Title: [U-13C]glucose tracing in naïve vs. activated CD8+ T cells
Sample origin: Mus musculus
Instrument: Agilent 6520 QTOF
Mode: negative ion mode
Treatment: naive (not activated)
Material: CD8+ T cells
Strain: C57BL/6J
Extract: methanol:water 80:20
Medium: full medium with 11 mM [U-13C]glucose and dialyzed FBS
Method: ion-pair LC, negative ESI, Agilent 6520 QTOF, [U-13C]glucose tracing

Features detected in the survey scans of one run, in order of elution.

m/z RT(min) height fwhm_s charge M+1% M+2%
437.014 1.16 1.2e3 8 - - -
361.001 1.17 1.8e3 8 - - -
407.009 1.17 1.2e3 16 - - -
187.045 1.17 1.5e3 9 - - -
259.007 1.17 1.2e3 2 - - -
373.006 1.18 1.7e3 4 - - -
384.941 1.19 1.7e3 6 - - -
407.013 1.19 1.1e3 3 - - -
269.002 1.20 1.1e3 12 - - -
441.007 1.20 1.1e3 5 - - -
180.981 1.21 1.1e3 3 - - -
247.002 1.21 1.3e3 16 - - -
301.011 1.22 1.1e3 5 - - -
445.014 1.22 1.1e3 13 - - -
275.171 1.23 1.6e3 17 - - -
281.002 1.23 1.2e3 2 - - -
335.004 1.23 1.1e3 8 - - -
419.022 1.23 1.2e3 2 - - -
343.010 1.24 1.6e3 2 - - -
351.006 1.24 1.2e3 2 - - -
397.013 1.24 1.1e3 8 - - -
395.006 1.24 1.1e3 7 - - -
241.011 1.24 1.2e3 2 - - -
377.013 1.24 1.2e3 3 - - -
413.014 1.24 1.1e3 3 - - -
209.004 1.24 1.3e3 12 - - -
405.011 1.24 1.3e3 6 - - -
451.022 1.24 1.2e3 13 - - -
381.004 1.24 1.2e3 2 - - -
369.009 1.24 1.1e3 10 - - -
349.010 1.24 1.1e3 7 - - -
317.006 1.24 1.1e3 15 - - -
421.017 1.24 1.1e3 15 - - -
469.016 1.24 1.1e3 2 - - -
409.006 1.24 1.1e3 2 - - -
357.005 1.25 1.2e3 2 - - -
323.009 1.25 1.8e3 22 - - -
389.008 1.25 1.2e3 4 - - -
509.023 1.25 1.2e3 5 - - -
333.004 1.25 1.1e3 5 - - -
469.018 1.25 1.1e3 15 - - -
395.009 1.25 1.1e3 4 - - -
439.018 1.26 1.3e3 18 - - -
239.061 1.26 1.2e3 2 - - -
385.003 1.26 1.1e3 8 - - -
439.013 1.26 1.3e3 3 - - -
223.016 1.26 1.1e3 5 - - -
365.015 1.26 1.1e3 10 - - -
165.040 1.27 1.3e3 4 - - -
387.019 1.27 1.3e3 6 - - -
337.015 1.27 1.2e3 7 - - -
401.013 1.27 1.1e3 10 - - -
231.002 1.27 1.2e3 8 - - -
355.014 1.28 1.9e3 13 - - -
269.000 1.28 1.3e3 5 - - -
473.013 1.28 1.1e3 16 - - -
313.006 1.28 1.1e3 9 - - -
194.998 1.28 1.1e3 6 - - -
419.024 1.28 1.4e3 1 - - -
244.999 1.28 1.2e3 8 - - -
327.008 1.28 1.1e3 7 - - -
319.005 1.28 1.3e3 11 - - -
281.002 1.28 1.2e3 2 - - -
453.014 1.28 1.2e3 14 - - -
241.008 1.29 1.5e3 15 - - -
399.015 1.29 1.3e3 4 - - -
345.008 1.29 1.2e3 10 - - -
411.010 1.29 1.2e3 6 - - -
401.019 1.29 1.1e3 3 - - -
483.022 1.29 1.1e3 4 - - -
176.999 1.29 1.4e3 9 - - -
309.006 1.29 1.2e3 13 - - -
377.008 1.29 1.1e3 18 - - -
423.008 1.30 1.4e3 7 - - -
307.005 1.30 1.2e3 8 - - -
289.007 1.30 1.1e3 9 - - -
469.023 1.30 1.4e3 5 - - -
218.993 1.30 1.2e3 5 - - -
278.992 1.30 1.1e3 2 - - -
319.003 1.30 1.5e3 4 - - -
501.024 1.31 1.3e3 3 - - -
209.006 1.31 1.2e3 10 - - -
505.013 1.31 1.2e3 13 - - -
343.006 1.31 2.1e3 30 - - -
385.011 1.31 1.2e3 5 - - -
301.006 1.31 1.2e3 4 - - -
280.999 1.31 1.1e3 1 - - -
449.018 1.32 1.1e3 10 - - -
537.024 1.32 1.1e3 8 - - -
401.013 1.32 1.1e3 3 - - -
277.000 1.33 1.3e3 16 - - -
335.008 1.33 1.1e3 4 - - -
375.008 1.33 1.7e3 11 - - -
379.002 1.33 1.4e3 21 - - -
361.004 1.34 1.7e3 11 - - -
417.014 1.34 1.5e3 16 - - -
389.008 1.34 1.1e3 4 - - -
411.005 1.34 1.1e3 3 - - -
337.012 1.35 1.3e3 3 - - -
407.012 1.35 1.1e3 9 - - -
278.995 1.35 1.3e3 3 - - -
457.015 1.35 1.3e3 11 - - -
335.001 1.35 1.2e3 1 - - -
459.019 1.35 1.1e3 3 - - -
355.012 1.36 1.8e3 5 - - -
259.004 1.36 1.7e3 19 - - -
197.807 1.36 1.7e3 2 - - -
393.007 1.36 1.6e3 14 - - -
325.006 1.36 1.4e3 19 - - -
395.004 1.36 1.3e3 6 - - -
273.017 1.36 1.2e3 9 - - -
180.983 1.36 1.2e3 8 - - -
399.013 1.36 1.1e3 1 - - -
493.020 1.36 1.1e3 2 - - -
501.022 1.36 1.1e3 7 - - -
343.009 1.36 1.7e3 2 - - -
339.007 1.36 1.5e3 10 - - -
387.013 1.36 1.4e3 7 - - -
369.008 1.36 1.3e3 9 - - -
507.018 1.36 1.1e3 4 - - -
537.017 1.36 1.1e3 6 - - -
419.019 1.37 1.5e3 6 - - -
331.004 1.37 1.4e3 3 - - -
301.005 1.37 1.1e3 2 - - -
367.011 1.37 1.1e3 8 - - -
357.008 1.37 1.6e3 10 - - -
378.998 1.37 1.4e3 2 - - -
363.004 1.37 1.3e3 4 - - -
377.003 1.37 1.1e3 2 - - -
389.013 1.37 1.1e3 2 - - -
349.005 1.37 1.1e3 7 - - -
359.005 1.37 1.4e3 9 - - -
403.009 1.37 1.1e3 2 - - -
385.004 1.38 1.3e3 5 - - -
278.989 1.38 1.4e3 2 - - -
345.006 1.38 1.1e3 3 - - -
421.012 1.39 1.2e3 12 - - -
369.001 1.39 1.3e3 2 - - -
389.004 1.40 1.2e3 2 - - -
180.980 1.40 1.6e3 3 - - -
344.999 1.40 1.5e3 6 - - -
351.004 1.41 1.6e3 13 - - -
357.001 1.41 1.4e3 1 - - -
411.010 1.41 1.2e3 10 - - -
341.003 1.41 1.5e3 2 - - -
459.012 1.42 1.1e3 7 - - -
309.004 1.42 1.6e3 5 - - -
431.009 1.42 1.2e3 6 - - -
509.015 1.42 1.1e3 5 - - -
353.004 1.43 1.1e3 2 - - -
273.013 1.43 1.1e3 2 - - -
259.003 1.43 1.6e3 6 - - -
405.013 1.43 1.6e3 14 - - -
423.009 1.43 1.6e3 6 - - -
328.999 1.43 1.5e3 11 - - -
307.000 1.43 1.4e3 4 - - -
409.005 1.43 1.3e3 8 - - -
277.002 1.43 1.2e3 3 - - -
197.808 1.43 2.3e3 3 - - -
278.986 1.43 1.7e3 3 - - -
375.008 1.43 1.7e3 3 - - -
325.004 1.43 1.5e3 3 - - -
241.009 1.43 1.4e3 10 - - -
244.998 1.43 1.3e3 7 - - -
417.017 1.43 1.3e3 6 - - -
256.997 1.43 1.1e3 6 - - -
475.009 1.43 1.1e3 2 - - -
481.019 1.43 1.1e3 2 - - -
195.811 1.44 1.8e3 3 - - -
341.006 1.44 1.8e3 22 - - -
455.013 1.44 1.6e3 24 - - -
381.008 1.44 1.4e3 13 - - -
371.015 1.44 1.3e3 3 - - -
333.005 1.44 1.3e3 8 - - -
385.007 1.44 1.2e3 3 - - -
299.005 1.44 1.2e3 3 - - -
199.805 1.44 1.2e3 3 - - -
449.011 1.44 1.1e3 2 - - -
335.006 1.44 1.1e3 3 - - -
343.007 1.44 2.2e3 3 - - -
268.993 1.44 1.7e3 4 - - -
391.007 1.44 1.7e3 2 1 21 105
301.001 1.44 1.7e3 7 - - -
291.008 1.44 1.6e3 17 - - -
439.013 1.44 1.5e3 10 - - -
469.016 1.44 1.4e3 8 - - -
287.000 1.44 1.3e3 4 - - -
457.011 1.44 1.3e3 6 - - -
429.011 1.44 1.2e3 6 - - -
371.009 1.44 1.2e3 3 - - -
250.999 1.44 1.2e3 4 - - -
427.007 1.44 1.2e3 3 - - -
415.012 1.44 1.2e3 2 - - -
295.003 1.44 1.1e3 4 - - -
437.015 1.45 1.6e3 17 - - -
278.991 1.45 1.6e3 3 - - -
469.021 1.45 1.6e3 2 - - -
330.999 1.45 1.5e3 2 - - -
383.012 1.45 1.5e3 11 - - -
407.007 1.45 1.4e3 4 - - -
360.002 1.45 1.3e3 3 - - -
317.000 1.45 1.3e3 9 - - -
401.009 1.45 1.3e3 7 - - -
447.012 1.45 1.3e3 4 - - -
349.001 1.45 1.3e3 6 - - -
397.005 1.45 1.2e3 5 - - -
433.012 1.45 1.2e3 1 - - -
294.997 1.45 1.2e3 6 - - -
305.009 1.45 1.1e3 1 - - -
463.017 1.45 1.1e3 10 - - -
373.009 1.45 2.1e3 17 - - -
419.013 1.45 1.7e3 7 - - -
337.011 1.45 1.6e3 5 - - -
339.005 1.45 1.6e3 4 - - -
387.015 1.45 1.5e3 3 - - -
218.993 1.45 1.5e3 6 - - -
451.016 1.45 1.4e3 10 - - -
399.008 1.45 1.3e3 4 - - -
507.013 1.45 1.3e3 10 - - -
417.010 1.45 1.2e3 2 - - -
333.008 1.45 1.2e3 3 - - -
425.012 1.45 1.1e3 4 - - -
303.009 1.45 1.1e3 1 - - -
367.005 1.45 1.1e3 7 - - -
493.018 1.45 1.1e3 4 - - -
361.003 1.46 3.1e3 3 - - -
342.269 1.46 2.3e3 1 - - -
363.008 1.46 1.8e3 4 - - -
359.005 1.46 1.5e3 3 - - -
389.008 1.46 1.5e3 5 - - -
467.016 1.46 1.4e3 18 - - -
395.010 1.46 1.4e3 3 - - -
489.016 1.46 1.2e3 4 - - -
289.004 1.46 1.2e3 3 - - -
551.024 1.46 1.1e3 11 - - -
531.014 1.46 1.1e3 4 - - -
314.998 1.46 1.1e3 4 - - -
346.182 1.46 1.4e3 2 - - -
345.002 1.46 1.3e3 2 - - -
441.009 1.46 1.2e3 7 - - -
316.939 1.46 1.1e3 7 - - -
327.003 1.46 1.4e3 5 - - -
234.993 1.46 1.2e3 6 - - -
404.158 1.47 1.3e3 3 - - -
341.277 1.51 1.3e3 1 - - -
314.943 1.52 1.1e3 4 - - -
185.082 1.52 2.7e3 2 - - -
144.923 1.52 1.4e3 11 - - -
419.020 1.53 1.5e3 2 - - -
393.003 1.53 1.6e3 1 - - -
313.243 1.53 1.6e3 2 - - -
407.262 1.54 2.2e3 2 - - -
379.004 1.54 1.7e3 1 - - -
485.016 1.54 1.4e3 3 - - -
531.013 1.54 1.3e3 2 - - -
541.018 1.54 1.1e3 6 - - -
525.020 1.54 1.1e3 3 - - -
459.010 1.54 1.6e3 4 - - -
449.019 1.54 1.5e3 2 - - -
345.004 1.54 1.4e3 3 - - -
509.021 1.54 1.2e3 9 - - -
501.019 1.54 1.2e3 3 - - -
521.018 1.54 1.2e3 5 - - -
346.875 1.54 1.1e3 3 - - -
451.021 1.54 1.8e3 1 - - -
417.015 1.54 1.6e3 3 - - -
467.012 1.54 1.5e3 2 - - -
349.001 1.54 1.2e3 2 - - -
507.018 1.55 1.4e3 5 - - -
427.011 1.55 1.4e3 5 - - -
132.919 1.55 1.1e3 4 - - -
437.017 1.55 2.2e3 4 - - -
457.014 1.55 1.8e3 12 - - -
415.013 1.56 1.4e3 2 - - -
429.012 1.56 1.4e3 4 1 25 -
461.015 1.56 1.1e3 3 - - -
136.863 1.56 3.0e3 3 - - -
391.006 1.56 1.8e3 3 - - -
264.998 1.56 1.7e3 3 - - -
295.006 1.56 1.4e3 3 - - -
531.019 1.56 1.3e3 5 - - -
513.021 1.56 1.2e3 6 - - -
263.002 1.56 1.2e3 4 - - -
451.016 1.56 1.9e3 3 - - -
301.004 1.56 1.9e3 6 - - -
409.010 1.56 1.8e3 4 - - -
433.016 1.56 1.6e3 6 - - -
319.005 1.56 1.6e3 2 - - -
547.022 1.56 1.1e3 3 - - -
487.017 1.57 1.9e3 6 - - -
499.016 1.57 1.4e3 7 - - -
533.023 1.57 1.3e3 4 - - -
479.016 1.57 1.2e3 3 - - -
553.021 1.57 1.1e3 12 - - -
307.005 1.57 2.0e3 5 - - -
477.012 1.57 1.6e3 2 - - -
431.011 1.57 1.6e3 4 - - -
549.024 1.57 1.4e3 16 - - -
365.011 1.57 1.2e3 3 - - -
257.001 1.57 1.2e3 3 - - -
555.022 1.57 1.1e3 5 - - -
228.997 1.57 1.1e3 3 - - -
138.019 1.58 2.3e3 2 - - -
413.011 1.58 1.6e3 6 - - -
317.003 1.58 1.4e3 2 - - -
495.017 1.58 1.2e3 3 - - -
264.995 1.58 2.4e3 4 - - -
419.016 1.58 2.1e3 5 - - -
241.005 1.58 1.7e3 2 - - -
489.013 1.58 1.7e3 12 - - -
280.999 1.58 1.6e3 4 - - -
429.008 1.58 1.5e3 3 - - -
195.812 1.58 1.5e3 5 - - -
223.013 1.58 1.3e3 3 - - -
581.010 1.58 1.1e3 5 - - -
277.147 1.58 2.3e3 2 1 25 -
197.808 1.58 1.9e3 5 - - -
411.006 1.58 1.8e3 10 - - -
309.006 1.58 1.7e3 2 - - -
333.007 1.58 1.5e3 5 - - -
527.021 1.58 1.2e3 5 - - -
337.012 1.59 1.7e3 5 - - -
321.012 1.59 1.7e3 5 - - -
305.012 1.59 1.6e3 5 - - -
209.005 1.59 1.5e3 5 - - -
247.000 1.59 1.8e3 7 - - -
485.020 1.59 1.3e3 2 - - -
511.017 1.59 1.2e3 6 - - -
479.024 1.59 1.1e3 2 - - -
361.002 1.60 3.6e3 12 1 15 -
268.997 1.60 2.0e3 6 - - -
397.010 1.61 1.6e3 12 - - -
349.009 1.61 1.4e3 7 - - -
285.002 1.61 1.4e3 5 - - -
461.011 1.61 1.1e3 2 - - -
253.146 1.61 3.4e3 1 - - -
328.998 1.61 2.1e3 4 - - -
377.006 1.61 1.6e3 6 - - -
345.008 1.61 1.5e3 13 - - -
477.018 1.61 1.4e3 7 - - -
433.021 1.61 1.7e3 5 - - -
519.022 1.61 1.6e3 12 - - -
427.016 1.61 1.5e3 4 - - -
231.001 1.61 1.5e3 10 - - -
295.001 1.61 1.4e3 6 - - -
497.023 1.61 1.4e3 11 - - -
515.026 1.61 1.4e3 13 1 19 102
521.015 1.61 1.3e3 4 - - -
565.026 1.61 1.2e3 16 - - -
543.025 1.61 1.1e3 8 - - -
343.006 1.62 3.3e3 12 - - -
409.010 1.62 1.7e3 6 - - -
467.018 1.62 1.6e3 10 - - -
481.015 1.62 1.6e3 8 - - -
395.011 1.62 1.5e3 6 - - -
445.013 1.62 1.5e3 8 - - -
535.023 1.62 1.2e3 10 - - -
525.019 1.62 1.2e3 9 - - -
278.990 1.62 2.4e3 7 - - -
353.009 1.62 1.9e3 10 - - -
117.020 1.62 1.9e3 2 - - -
451.022 1.62 1.9e3 4 - - -
407.009 1.62 1.8e3 9 - - -
399.016 1.62 1.7e3 18 - - -
505.015 1.62 1.7e3 7 - - -
218.996 1.62 1.7e3 11 - - -
311.005 1.62 1.6e3 11 - - -
429.015 1.62 1.6e3 5 - - -
447.016 1.62 1.6e3 9 - - -
431.016 1.62 1.5e3 4 - - -
533.026 1.62 1.4e3 5 - - -
234.996 1.62 1.4e3 3 - - -
529.025 1.62 1.4e3 19 - - -
365.013 1.62 1.4e3 6 - - -
260.997 1.62 1.3e3 3 - - -
537.021 1.62 1.3e3 13 - - -
523.015 1.62 1.2e3 14 - - -
583.029 1.62 1.2e3 4 - - -
387.015 1.63 2.4e3 8 - - -
469.020 1.63 2.0e3 10 - - -
441.009 1.63 1.8e3 7 - - -
303.009 1.63 1.7e3 8 - - -
491.016 1.63 1.5e3 14 - - -
495.016 1.63 1.4e3 3 - - -
545.021 1.63 1.4e3 9 - - -
283.008 1.63 1.3e3 8 - - -
493.018 1.63 1.3e3 12 - - -
555.020 1.63 1.2e3 5 - - -
437.016 1.63 2.9e3 10 - - -
393.007 1.63 2.6e3 13 - - -
385.008 1.63 2.1e3 8 - - -
419.020 1.63 2.1e3 3 1 23 88
325.005 1.63 2.1e3 16 - - -
443.011 1.63 1.7e3 13 - - -
313.004 1.63 1.5e3 8 - - -
541.022 1.63 1.1e3 7 - - -
293.005 1.63 1.1e3 3 - - -
561.032 1.63 1.1e3 4 - - -
355.013 1.63 3.4e3 11 1 14 77
405.014 1.63 2.7e3 11 - - -
